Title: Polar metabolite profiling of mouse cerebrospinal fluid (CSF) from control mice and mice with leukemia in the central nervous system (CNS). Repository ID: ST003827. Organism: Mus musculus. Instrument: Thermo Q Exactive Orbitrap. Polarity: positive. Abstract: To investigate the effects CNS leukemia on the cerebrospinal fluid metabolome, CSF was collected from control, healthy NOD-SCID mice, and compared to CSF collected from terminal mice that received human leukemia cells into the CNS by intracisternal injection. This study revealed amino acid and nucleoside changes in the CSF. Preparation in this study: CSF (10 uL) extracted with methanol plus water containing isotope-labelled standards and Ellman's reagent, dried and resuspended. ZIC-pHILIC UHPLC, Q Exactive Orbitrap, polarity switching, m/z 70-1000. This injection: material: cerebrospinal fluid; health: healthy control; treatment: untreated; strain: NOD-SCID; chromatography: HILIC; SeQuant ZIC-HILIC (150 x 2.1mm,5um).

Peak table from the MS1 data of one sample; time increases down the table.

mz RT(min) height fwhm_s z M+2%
231.133 3.95 2.1e5 21 - -
213.123 3.95 1.8e5 17 - -
225.123 3.95 1.6e5 16 - -
149.059 3.95 1.5e5 35 - -
166.042 3.95 1.5e5 36 - -
114.055 3.97 1.5e6 29 - -
291.070 3.97 1.1e6 51 - -
160.133 3.97 9.8e5 24 - -
410.939 3.97 9.0e5 63 - -
189.087 3.97 7.5e5 19 - -
285.107 3.97 7.1e5 127 - -
345.080 3.97 4.6e5 46 - -
201.094 3.97 3.5e5 30 - -
175.082 3.97 3.0e5 16 - -
400.243 3.97 2.2e5 60 - -
240.105 3.97 2.2e5 30 - -
203.074 3.97 2.1e5 19 - -
215.074 3.97 1.9e5 24 - -
357.128 3.97 1.9e5 35 - -
383.217 3.97 1.8e5 35 - -
342.100 3.97 1.7e5 33 - -
216.159 3.97 1.6e5 13 - -
257.187 3.97 1.6e5 32 - -
226.180 3.97 1.4e5 17 - -
178.049 3.97 1.3e5 10 - -
240.086 4.00 1.4e6 19 - -
217.081 4.00 1.3e6 54 - -
172.052 4.00 5.7e5 14 - -
241.150 4.00 3.7e5 46 - -
446.003 4.00 3.5e5 59 - -
191.081 4.00 2.8e5 29 - -
205.133 4.00 2.2e5 24 - -
112.095 4.00 1.6e5 19 - -
308.097 4.00 1.3e5 10 - -
268.103 4.03 4.1e5 19 - -
275.076 4.03 2.7e5 24 - -
257.094 4.03 2.1e5 21 - -
206.066 4.03 1.9e5 29 - -
330.117 4.03 1.4e5 22 - -
258.073 4.05 4.4e5 68 - -
